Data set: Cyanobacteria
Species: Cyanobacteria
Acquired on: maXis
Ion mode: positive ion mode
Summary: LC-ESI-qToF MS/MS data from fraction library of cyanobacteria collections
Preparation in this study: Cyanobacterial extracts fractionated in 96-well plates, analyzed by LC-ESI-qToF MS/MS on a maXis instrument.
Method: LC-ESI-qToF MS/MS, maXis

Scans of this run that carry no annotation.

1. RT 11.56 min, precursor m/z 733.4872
159.0411, 0.24; 189.1814, 0.15; 193.1797, 0.21; 207.1983, 0.20; 208.2084, 0.22; 215.1856, 0.17; 227.0611, 0.85; 233.1952, 0.40; 235.2087, 0.33; 249.2383, 0.16; 257.2270, 0.14; 261.1992, 0.35; 262.2092, 0.22; 279.2203, 1.00; 297.2417, 0.29; 298.2427, 0.18; 323.3559, 0.15; 363.0989, 0.25; 416.5126, 0.16; 431.1260, 0.63; 449.4319, 0.15; 492.5814, 0.15; 547.5432, 0.18; 561.6114, 0.59; 562.6131, 0.40; 567.1465, 0.20; 617.7043, 0.29; 618.7007, 0.27; 621.6601, 0.49; 622.6531, 0.30; 667.4136, 0.15; 673.7862, 0.71; 674.7974, 0.26; 675.8024, 0.29; 730.8740, 0.30; 731.8719, 0.38

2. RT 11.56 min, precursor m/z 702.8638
117.1524, 0.09; 130.0508, 0.10; 134.1554, 0.09; 159.0401, 0.48; 160.0465, 0.10; 161.1035, 0.11; 162.0955, 0.09; 177.0996, 0.09; 198.0649, 0.10; 201.0553, 0.10; 209.0796, 0.08; 222.2807, 0.12; 227.0602, 1.00; 295.0834, 0.13; 301.1108, 0.09; 301.1419, 0.09; 363.1021, 0.55; 380.0945, 0.11; 431.1233, 0.56; 432.1257, 0.16; 433.1374, 0.15; 447.1192, 0.09; 467.7245, 0.09; 499.1433, 0.11; 517.0002, 0.12; 564.1146, 0.11; 567.1682, 0.09; 568.1756, 0.09; 623.5055, 0.09; 634.7365, 0.10; 636.7775, 0.10; 672.7883, 0.11; 699.3326, 0.10; 699.9193, 0.10; 699.9984, 0.13; 700.3203, 0.14

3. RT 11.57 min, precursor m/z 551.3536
82.9433, 0.38; 130.0508, 0.33; 185.1660, 0.28; 215.2265, 0.26; 228.0698, 0.31; 231.2317, 0.26; 277.2435, 0.30; 279.3223, 0.27; 299.2208, 0.33; 344.3847, 0.32; 359.3352, 0.28; 419.9527, 0.36; 431.1138, 0.27; 435.4523, 0.33; 453.8032, 0.35; 464.7495, 0.29; 465.4755, 0.30; 468.3920, 0.26; 471.9791, 0.27; 481.4970, 1.00; 482.4924, 0.26; 482.7742, 0.26; 483.4985, 0.27; 493.8076, 0.35; 503.4791, 0.36; 508.7868, 0.26; 520.8639, 0.26; 521.8321, 0.28; 548.6192, 0.29; 548.8462, 0.38; 549.6367, 0.82

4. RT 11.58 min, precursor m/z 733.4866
145.1735, 0.18; 159.0420, 0.56; 189.1823, 0.46; 191.1603, 0.20; 195.1957, 0.16; 207.2046, 0.31; 217.1874, 0.24; 227.0605, 0.80; 233.1932, 0.30; 239.2107, 0.25; 249.2251, 0.17; 255.2160, 0.18; 261.2010, 0.27; 269.2406, 0.17; 279.2212, 0.93; 292.1213, 0.16; 297.2395, 0.31; 319.3978, 0.19; 354.3297, 0.19; 363.0985, 0.51; 416.8087, 0.18; 431.1263, 0.65; 449.4302, 0.24; 499.1412, 0.23; 561.6100, 0.35; 617.6912, 0.20; 618.6989, 0.32; 621.6607, 0.35; 673.7917, 1.00; 674.7994, 0.33; 675.7933, 0.25; 705.6576, 0.19; 729.9055, 0.21; 730.8751, 0.63; 731.7645, 0.17; 731.8755, 0.54

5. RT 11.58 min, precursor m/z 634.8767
135.1809, 0.11; 159.0410, 1.00; 173.1636, 0.10; 215.2305, 0.11; 227.0607, 0.87; 231.0857, 0.10; 253.2607, 0.11; 263.2898, 0.09; 268.1051, 0.12; 301.1070, 0.11; 336.2757, 0.09; 363.1019, 0.64; 402.1336, 0.09; 409.3731, 0.12; 410.7469, 0.11; 428.0765, 0.10; 431.1231, 0.58; 432.1300, 0.12; 437.4063, 0.10; 466.4848, 0.09; 469.4519, 0.10; 496.0865, 0.09; 496.7696, 0.09; 500.1653, 0.10; 517.5656, 0.10; 521.5591, 0.12; 522.9598, 0.12; 525.1107, 0.10; 552.7955, 0.09; 565.7463, 0.10; 569.5862, 0.22; 569.6641, 0.10; 584.6712, 0.09; 599.1764, 0.14; 617.7304, 0.09; 632.6044, 0.10

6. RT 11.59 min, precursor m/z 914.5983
227.0596, 0.34; 252.2954, 0.10; 257.1947, 0.09; 282.0668, 0.09; 311.3307, 0.09; 382.3455, 0.19; 400.3781, 0.09; 431.1156, 0.12; 436.1582, 0.08; 465.4552, 0.18; 480.5062, 0.10; 491.4420, 0.09; 492.4406, 0.12; 494.8044, 1.00; 495.8047, 0.18; 496.8176, 0.13; 503.4860, 0.29; 503.5902, 0.09; 510.7991, 0.10; 591.5472, 0.11; 625.5793, 0.10; 676.6432, 0.09; 746.7349, 0.11; 778.6803, 0.09; 787.9456, 0.18; 815.9318, 0.16; 832.9479, 0.54; 833.9540, 0.11; 854.9833, 0.09; 859.9664, 0.12; 875.9937, 0.19; 876.9764, 0.12; 901.9956, 0.37; 902.1238, 0.10; 911.1053, 0.10; 912.0032, 0.11

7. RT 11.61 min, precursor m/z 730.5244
147.1122, 0.11; 159.0380, 0.10; 167.0880, 0.10; 207.2039, 0.17; 209.1830, 0.10; 221.0534, 0.11; 227.0580, 0.14; 233.1961, 0.18; 237.1939, 0.10; 251.2106, 0.16; 261.1978, 0.20; 279.2213, 0.61; 280.2229, 0.17; 297.2422, 0.17; 321.0124, 0.14; 431.1167, 0.16; 444.1350, 0.11; 449.4308, 0.15; 463.4028, 0.11; 504.5242, 0.11; 561.6086, 0.34; 562.6090, 0.13; 593.1031, 0.17; 618.6935, 0.13; 619.6852, 0.13; 621.6653, 0.16; 622.6682, 0.13; 673.7910, 0.45; 674.7986, 0.18; 675.7982, 0.11; 687.7681, 0.21; 696.7332, 0.11; 727.8099, 1.00; 727.8735, 0.15; 728.8195, 0.57; 729.0112, 0.12

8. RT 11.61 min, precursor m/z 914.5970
159.0444, 0.18; 190.1452, 0.13; 214.2460, 0.13; 227.0610, 0.37; 301.2037, 0.12; 339.2171, 0.13; 347.3200, 0.15; 378.3728, 0.13; 402.1345, 0.13; 465.4591, 0.11; 466.4479, 0.13; 492.4547, 0.14; 494.8047, 1.00; 495.1248, 0.11; 495.8076, 0.49; 496.8058, 0.23; 503.4826, 0.44; 504.4957, 0.19; 513.4751, 0.13; 589.5139, 0.16; 591.5446, 0.14; 631.8985, 0.12; 675.6561, 0.13; 677.6206, 0.18; 678.6348, 0.18; 682.8522, 0.12; 815.9380, 0.27; 832.9494, 0.94; 833.9429, 0.25; 856.0096, 0.17; 859.9379, 0.13; 873.9844, 0.18; 875.9886, 0.24; 876.9905, 0.32; 901.9752, 0.51; 902.9855, 0.15

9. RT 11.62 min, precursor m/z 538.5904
91.0171, 0.09; 130.0473, 0.07; 198.0693, 0.08; 227.0635, 0.15; 244.0604, 0.08; 266.0836, 0.19; 337.1017, 0.07; 371.3389, 0.07; 384.8709, 0.09; 399.3290, 0.09; 402.1335, 0.08; 454.0061, 0.09; 459.1642, 0.09; 471.1677, 0.09; 473.4890, 0.08; 482.4937, 0.08; 485.2304, 0.07; 493.7864, 0.07; 494.7667, 0.23; 496.7797, 0.09; 507.5577, 0.11; 508.0449, 0.08; 510.5292, 0.07; 520.9904, 0.08; 534.8260, 0.07; 535.5664, 0.12; 535.6043, 0.09; 535.8348, 0.13; 536.1481, 0.07; 536.5804, 0.14; 536.6368, 0.07; 536.8439, 0.82; 536.8677, 1.00

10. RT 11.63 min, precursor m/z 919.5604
227.0608, 0.46; 431.1321, 0.14; 441.5130, 0.19; 466.4569, 0.17; 477.4954, 0.16; 492.4506, 0.16; 494.7995, 0.16; 501.4704, 0.27; 502.4761, 0.26; 503.4872, 0.57; 504.4919, 0.21; 531.4892, 0.18; 547.4931, 0.13; 559.4963, 0.14; 591.5429, 0.34; 592.5485, 0.23; 607.5453, 0.14; 617.7826, 0.14; 677.6203, 0.41; 815.9426, 0.40; 816.9404, 0.22; 831.9398, 0.16; 832.9474, 1.00; 833.9497, 0.59; 834.9495, 0.18; 841.9250, 0.18; 859.9558, 0.17; 860.9604, 0.16; 875.9891, 0.86; 877.0000, 0.16; 883.9485, 0.16; 901.9821, 0.65; 902.9836, 0.62; 903.9912, 0.19; 917.0325, 0.20; 917.9803, 0.17

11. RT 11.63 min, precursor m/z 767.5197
133.1471, 0.12; 159.0426, 0.42; 227.0609, 1.00; 259.0912, 0.12; 285.0500, 0.12; 349.3297, 0.14; 350.1078, 0.11; 363.0992, 0.23; 401.4518, 0.18; 417.4304, 0.14; 431.1201, 0.38; 444.3654, 0.11; 463.5225, 0.16; 499.1401, 0.24; 500.1523, 0.12; 514.4631, 0.11; 526.5135, 0.18; 543.5389, 0.50; 544.5358, 0.17; 545.5410, 0.11; 567.1669, 0.29; 623.2905, 0.12; 628.1456, 0.13; 635.1865, 0.32; 651.7238, 0.13; 655.7108, 0.84; 656.7137, 0.36; 690.2689, 0.15; 697.7274, 0.11; 703.2052, 0.25; 726.3025, 0.12; 764.3752, 0.16; 764.9753, 0.11; 765.8098, 0.13; 765.8652, 0.11; 765.9204, 0.15

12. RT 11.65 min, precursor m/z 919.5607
227.0614, 0.36; 465.4509, 0.40; 476.4824, 0.17; 477.4983, 0.18; 492.4540, 0.30; 501.4729, 0.18; 503.4836, 0.78; 504.4933, 0.32; 505.4931, 0.19; 531.4932, 0.15; 532.4998, 0.16; 547.4989, 0.16; 563.5391, 0.23; 565.5107, 0.30; 591.5436, 0.44; 592.5435, 0.16; 677.6260, 0.25; 678.6229, 0.38; 788.9409, 0.19; 815.9395, 0.25; 817.9427, 0.17; 832.9501, 1.00; 833.9521, 0.52; 834.9466, 0.16; 859.9559, 0.40; 860.9519, 0.15; 875.9934, 0.40; 877.0040, 0.21; 878.0057, 0.18; 884.9805, 0.18; 901.9818, 0.75; 902.9825, 0.53; 903.9870, 0.18; 917.0440, 0.43; 917.9744, 0.17; 918.0493, 0.19
